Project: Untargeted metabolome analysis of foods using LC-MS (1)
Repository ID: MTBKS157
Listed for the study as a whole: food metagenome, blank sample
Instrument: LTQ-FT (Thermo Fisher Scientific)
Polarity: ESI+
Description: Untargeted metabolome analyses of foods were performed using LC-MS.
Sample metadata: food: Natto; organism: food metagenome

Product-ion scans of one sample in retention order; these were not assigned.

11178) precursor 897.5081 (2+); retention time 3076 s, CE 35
662.6077 98
669.4467 45
719.0528 384
725.7931 54
726.4182 60
728.1002 63
761.3063 28
766.3329 27
775.5773 999
817.8586 44
832.0853 591
1450.7311 66
1451.8419 50
1549.8401 35

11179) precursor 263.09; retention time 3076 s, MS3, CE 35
115.8438 88
166.0576 987
217.1288 999
245.0670 246

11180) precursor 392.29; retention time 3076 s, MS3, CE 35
137.3117 30
245.0948 48
278.9061 72
295.0500 999

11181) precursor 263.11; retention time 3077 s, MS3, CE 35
165.9729 898
201.0359 26
217.1738 999
245.0908 328

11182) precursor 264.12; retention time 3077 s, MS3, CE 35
120.2440 169
165.9565 999
167.0412 862
177.0867 187
217.2798 393
218.0577 669
245.9912 550
255.3336 366

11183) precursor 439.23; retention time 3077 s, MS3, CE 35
213.0666 26
226.9795 23
281.1810 34
325.5850 40
326.2042 873
340.1875 228
354.2340 27
394.2626 69
410.7427 75
411.3643 999

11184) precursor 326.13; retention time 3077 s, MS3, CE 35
213.0129 897
227.1073 348
281.1358 999

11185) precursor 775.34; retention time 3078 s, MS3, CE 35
326.2598 43
596.8224 57
605.7536 116
653.2245 66
662.3411 461
669.1757 55
704.8923 38
709.6664 39
715.3127 45
718.8315 999
720.3818 34
722.2042 32
726.0463 39
761.4134 54

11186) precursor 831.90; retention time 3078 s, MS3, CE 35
340.4054 28
607.3605 47
662.4554 90
670.4291 23
709.7449 23
718.8683 446
722.3194 32
761.3785 27
766.4778 150
768.3239 32
775.4882 999
782.5003 62
802.3126 35
817.9125 72

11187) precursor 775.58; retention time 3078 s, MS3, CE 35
596.8514 33
606.0626 44
653.5786 39
662.4662 363
669.4064 82
696.0226 29
704.8868 31
710.0561 126
716.9024 22
718.9456 999
722.2667 23
725.7737 32
752.9536 30
761.3064 20

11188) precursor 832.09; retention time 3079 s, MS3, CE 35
547.3513 28
605.6440 35
660.4140 29
662.3541 147
710.0589 46
718.8858 545
725.9683 61
761.5533 43
766.4565 133
775.4152 999
776.0689 91
782.7484 78
809.3250 54
818.1821 109

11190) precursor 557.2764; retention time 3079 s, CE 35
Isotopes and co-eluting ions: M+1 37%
263.1401 999
264.1281 97
392.1324 25

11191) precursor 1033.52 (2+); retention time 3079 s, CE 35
1832.9275 145
1873.6511 84
1879.1179 120
1886.7177 199
1894.5951 67
1936.0839 262
1952.4540 999
1955.7719 61
1960.4260 220
1970.7024 45
1972.3353 56
1978.3832 106
1986.5194 122
1991.2509 113

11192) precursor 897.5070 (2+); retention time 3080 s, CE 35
662.2614 76
662.9048 36
669.4977 51
719.0507 453
725.9114 91
728.2154 88
775.5657 999
784.4479 37
823.1390 45
832.1035 684
1450.7570 65
1451.9025 37
1549.8176 55
1550.9045 37

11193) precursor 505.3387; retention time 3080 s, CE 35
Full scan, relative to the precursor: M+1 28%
199.1407 28
227.0550 193
233.2222 26
245.1856 71
261.1007 95
279.1751 999
295.0923 41
329.1331 188
340.1846 224
374.1064 527
392.1920 22
459.2469 84
487.3207 190

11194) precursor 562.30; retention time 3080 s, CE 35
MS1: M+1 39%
263.1229 999
300.1568 34
318.1434 29
397.1493 33
431.2039 53
544.3446 24

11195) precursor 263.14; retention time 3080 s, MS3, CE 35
116.1529 24
120.2471 27
166.0437 872
217.0988 999
245.1492 342

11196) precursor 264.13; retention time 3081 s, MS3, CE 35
167.2650 999
176.1056 652
217.9657 429
246.1025 497

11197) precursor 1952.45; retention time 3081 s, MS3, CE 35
1812.1226 999
1846.5339 225
1867.5098 208
1889.8784 224
1893.5715 92
1897.3665 277
1900.6914 293
1907.4309 94
1910.8235 162
1914.0503 317
1914.7224 468
1916.8557 152
1940.2673 121
1942.6541 794

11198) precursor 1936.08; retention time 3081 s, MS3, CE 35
1166.2642 42
1802.0635 538
1820.3689 27
1827.9680 29
1842.1658 23
1873.5703 67
1886.5173 73
1893.3364 999
1894.7512 140
1900.4490 54
1904.7646 26
1923.8682 24
1926.5032 72
1932.7549 108

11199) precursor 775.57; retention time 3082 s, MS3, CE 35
606.0049 51
612.9235 27
653.5545 29
660.3688 25
662.3461 442
663.0322 34
669.4107 33
704.9656 104
709.8411 60
710.4622 32
718.9271 999
725.9285 42
752.7684 29
761.5773 74

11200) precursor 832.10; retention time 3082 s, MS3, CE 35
605.8693 32
662.4324 37
665.1159 24
669.3647 31
704.7574 27
710.0006 42
718.8577 346
725.9449 36
761.3293 80
766.4993 103
775.4355 999
782.4334 43
818.0174 53
820.8599 26

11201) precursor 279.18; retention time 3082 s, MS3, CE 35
85.9250 62
120.0273 999
132.1019 86
165.9505 63
233.2299 236
261.1605 149

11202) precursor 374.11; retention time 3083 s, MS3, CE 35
227.0219 460
261.1227 300
289.4383 27
329.1570 999
357.0574 27

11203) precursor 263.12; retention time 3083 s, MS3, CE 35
62.6724 34
103.7334 31
120.0346 74
135.1364 43
166.1162 999
201.3660 23
217.1033 917
235.3679 33
245.1118 289

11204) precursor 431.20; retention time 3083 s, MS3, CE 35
254.3576 67
300.1691 252
302.0692 195
318.0430 999
386.3527 45
403.1226 675
414.2653 61

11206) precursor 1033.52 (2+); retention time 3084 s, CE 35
968.1924 40
1822.8357 84
1852.9198 36
1877.3401 431
1908.8822 399
1926.3103 69
1938.1791 65
1951.6105 999
1955.0989 93
1967.9135 40
1989.3160 47
1993.3429 711
1995.2699 352
1999.3436 116

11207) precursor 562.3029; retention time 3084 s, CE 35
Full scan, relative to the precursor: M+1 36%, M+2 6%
263.1319 999
300.0975 37
397.2338 33
431.1022 41

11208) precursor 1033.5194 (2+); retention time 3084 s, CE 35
1848.5587 469
1896.3552 133
1901.5901 307
1911.0375 240
1940.1100 113
1941.8538 999
1965.7184 103
1966.7063 126
1972.2506 343
1973.3217 266
1978.5936 160
1979.8881 71
1983.6117 360
1987.3011 93

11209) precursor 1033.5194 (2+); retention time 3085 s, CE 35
987.4829 250
988.5366 305
1079.5320 334
1080.5193 342
1890.2369 188
1895.4967 114
1919.7206 81
1938.2107 86
1966.2677 999
1972.6266 190
1973.8733 96
1991.8938 280
1994.1882 336
1999.5221 629

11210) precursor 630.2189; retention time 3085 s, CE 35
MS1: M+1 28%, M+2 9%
214.0547 36
255.0712 999
340.1386 22
517.2728 22
584.2206 103
611.4343 26
612.1907 189

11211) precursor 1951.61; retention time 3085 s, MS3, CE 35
1708.5532 31
1784.6873 26
1808.1558 545
1850.6448 209
1857.7500 410
1873.2695 204
1880.8250 123
1888.5068 595
1917.9512 294
1935.7512 361
1936.8562 999
1941.1643 785
1945.3645 262
1948.9890 57

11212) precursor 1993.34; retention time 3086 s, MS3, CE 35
1880.6206 210
1891.4973 358
1895.2876 139
1905.3650 231
1927.1755 178
1931.4675 538
1937.9985 232
1943.8984 165
1963.5745 197
1965.5557 999
1966.9316 288
1974.0378 239
1982.8345 432
1990.2817 233

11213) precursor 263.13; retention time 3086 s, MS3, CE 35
116.0540 48
120.0381 20
165.9760 626
217.1616 999
245.2160 178

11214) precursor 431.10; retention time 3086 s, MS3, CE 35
244.9892 179
260.0970 150
300.1613 210
302.3911 78
318.1246 999
359.0615 60
386.2867 88
403.2660 134
413.3531 90

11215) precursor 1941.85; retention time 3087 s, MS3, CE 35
1746.5725 236
1784.7544 166
1811.3652 295
1836.1216 124
1863.5042 191
1883.1157 196
1885.7122 999
1886.7200 147
1894.7092 135
1912.4944 488
1919.7319 132
1935.5803 157
1938.3074 138
1939.7595 286

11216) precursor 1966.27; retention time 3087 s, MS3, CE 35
1812.0359 23
1875.2415 58
1879.2019 175
1882.2466 70
1884.5793 58
1920.1753 445
1936.3320 29
1944.1606 51
1953.7908 999
1955.4470 260
1963.8015 158

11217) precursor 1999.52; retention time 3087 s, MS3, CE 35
1879.6926 169
1895.9475 999
1900.2434 408
1928.5212 633
1930.4260 116
1932.8655 236
1959.5796 137
1961.8799 454
1969.4768 419
1970.1218 397
1974.3691 341
1980.0061 111
1987.4719 679
1996.2151 154

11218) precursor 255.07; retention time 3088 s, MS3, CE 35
137.0275 534
145.2279 79
153.1354 62
156.9401 70
164.8642 38
184.9468 43
193.1784 42
199.0832 999
209.1207 70
211.1755 47
212.9793 40
226.9884 378
237.0219 68

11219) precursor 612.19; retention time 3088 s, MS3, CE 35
255.0789 136
358.8464 36
375.4556 22
498.7233 25
584.0902 999
584.6985 22
593.5280 23

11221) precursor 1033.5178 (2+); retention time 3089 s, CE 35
1816.8678 168
1847.0969 116
1878.0074 252
1889.9447 999
1890.6539 143
1896.7781 118
1909.2527 120
1922.4329 178
1948.7352 122
1962.9308 127
1969.6503 246
1971.7468 112
1975.6155 414
1992.9928 139

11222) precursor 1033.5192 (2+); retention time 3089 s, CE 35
1927.4979 194
1928.9479 403
1938.9490 259
1943.6881 999
1956.0715 253
1958.9739 546
1974.5354 296
1985.2297 211
1991.0419 755
1993.9181 272
1995.0990 205
1996.1967 165
1997.8873 918
1999.8093 312

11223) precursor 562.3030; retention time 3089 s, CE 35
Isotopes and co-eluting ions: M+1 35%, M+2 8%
263.1304 999
300.1508 62
397.1652 38
431.1289 59

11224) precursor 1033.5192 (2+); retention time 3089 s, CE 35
987.5388 55
1079.5923 42
1080.6321 54
1935.7683 100
1943.3756 51
1962.3434 105
1965.4680 602
1966.3342 59
1969.2131 50
1970.4723 38
1991.6188 155
1994.1740 130
1995.7914 494
1997.3850 999

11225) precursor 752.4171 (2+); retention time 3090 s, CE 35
425.1503 152
587.3664 67
621.3759 82
662.0561 56
729.4427 275
733.7783 71
734.4471 105
775.5057 268
829.3398 84
879.1331 48
1035.5288 102
1061.5759 151
1079.5828 999
1221.7621 64

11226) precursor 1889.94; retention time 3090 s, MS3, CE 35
1625.5653 73
1717.7987 74
1738.7201 90
1779.3593 86
1803.5541 274
1814.1654 697
1834.2260 567
1850.2219 77
1872.4679 59
1877.4066 999
1878.7894 360
1883.0106 112
1886.4620 153
1887.6394 280

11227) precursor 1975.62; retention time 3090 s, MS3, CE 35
1819.6689 353
1856.7188 246
1862.9846 262
1886.2844 356
1892.1943 476
1948.9028 473
1958.8711 999
1959.8674 584
1961.5969 268
1963.5261 546
1968.8315 899
1969.9695 741
1973.0999 552
1975.5947 654

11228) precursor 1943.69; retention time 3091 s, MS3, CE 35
1723.7361 71
1825.6763 65
1846.4773 53
1866.1008 999
1884.3931 334
1897.2502 48
1914.4109 490
1920.4238 75
1921.3521 312
1927.0652 86
1933.0295 53
1935.4187 108
1940.4705 54
1942.0447 96

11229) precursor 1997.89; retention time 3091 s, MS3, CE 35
1763.4138 51
1909.6943 48
1916.4106 37
1917.6421 52
1924.1472 65
1933.2864 51
1949.3562 49
1955.7720 105
1957.4543 111
1962.2354 57
1967.0708 145
1977.4705 999
1987.5935 120
1991.4734 42

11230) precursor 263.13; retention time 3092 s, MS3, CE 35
79.5350 34
103.9462 150
166.0117 999
217.2287 518
245.0592 159
246.1318 29

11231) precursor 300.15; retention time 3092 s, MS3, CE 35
132.0117 66
141.1176 211
168.7610 53
170.9749 116
187.0446 974
255.1090 999
260.4193 44
272.2082 746

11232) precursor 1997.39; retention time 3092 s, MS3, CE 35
1890.6536 177
1895.6208 79
1899.9351 305
1900.7783 71
1941.5886 309
1942.4963 75
1947.2229 999
1957.2454 813
1961.0786 166
1975.6907 110
1978.3884 570
1981.3096 184
1985.9768 111
1990.9529 75

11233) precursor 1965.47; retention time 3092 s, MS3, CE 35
1833.8296 181
1848.2419 101
1881.2024 150
1925.0037 306
1933.7668 130
1935.3411 195
1937.9353 553
1943.8013 156
1944.4902 264
1946.4417 999
1949.9578 485
1951.9729 155
1957.1765 264
1962.9834 147

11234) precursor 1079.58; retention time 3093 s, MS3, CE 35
557.3276 867
804.1892 999

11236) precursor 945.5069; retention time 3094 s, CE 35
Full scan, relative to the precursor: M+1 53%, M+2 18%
439.4026 999
457.3859 395
570.7245 341
615.4038 528
761.7658 460
814.4212 316
827.9586 524
830.5591 360
834.9588 398
920.1583 451
923.0585 349
927.6220 535
928.3031 295
931.5626 338

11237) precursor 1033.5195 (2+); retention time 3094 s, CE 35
1785.7751 153
1845.3810 145
1882.9227 264
1913.6213 612
1914.3680 262
1926.6603 382
1930.2214 169
1932.2377 421
1947.5857 999
1953.5897 997
1962.9962 135
1968.9236 420
1981.5228 230
1988.1425 142

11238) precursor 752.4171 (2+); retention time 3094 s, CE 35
397.3478 52
425.2684 250
587.4289 54
621.4754 45
637.4359 67
729.3725 140
734.2198 84
775.5981 347
1035.6312 56
1049.4203 43
1061.3297 90
1062.7991 60
1079.6145 999
1080.6948 59

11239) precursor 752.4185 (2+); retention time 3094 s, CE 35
425.2479 90
559.4748 37
586.3815 37
605.3917 39
620.6760 52
621.3979 108
729.3553 228
734.2896 72
775.4559 166
888.4322 48
1035.5664 115
1061.6067 71
1079.5693 999
1174.8030 52

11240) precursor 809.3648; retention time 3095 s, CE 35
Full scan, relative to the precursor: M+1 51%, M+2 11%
263.2062 22
343.1116 90
361.1600 108
373.0915 46
418.3266 29
430.1966 22
449.2422 60
502.2067 103
519.2581 258
529.2947 109
547.2249 999
635.2448 29
644.4617 63
791.1509 40

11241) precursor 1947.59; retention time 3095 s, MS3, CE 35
1805.2473 40
1846.8662 28
1861.7673 103
1881.6602 23
1885.3103 22
1886.9316 61
1888.9841 22
1904.6790 156
1915.7410 23
1921.0894 204
1925.2434 176
1933.5793 133
1944.7146 999
1945.6082 43
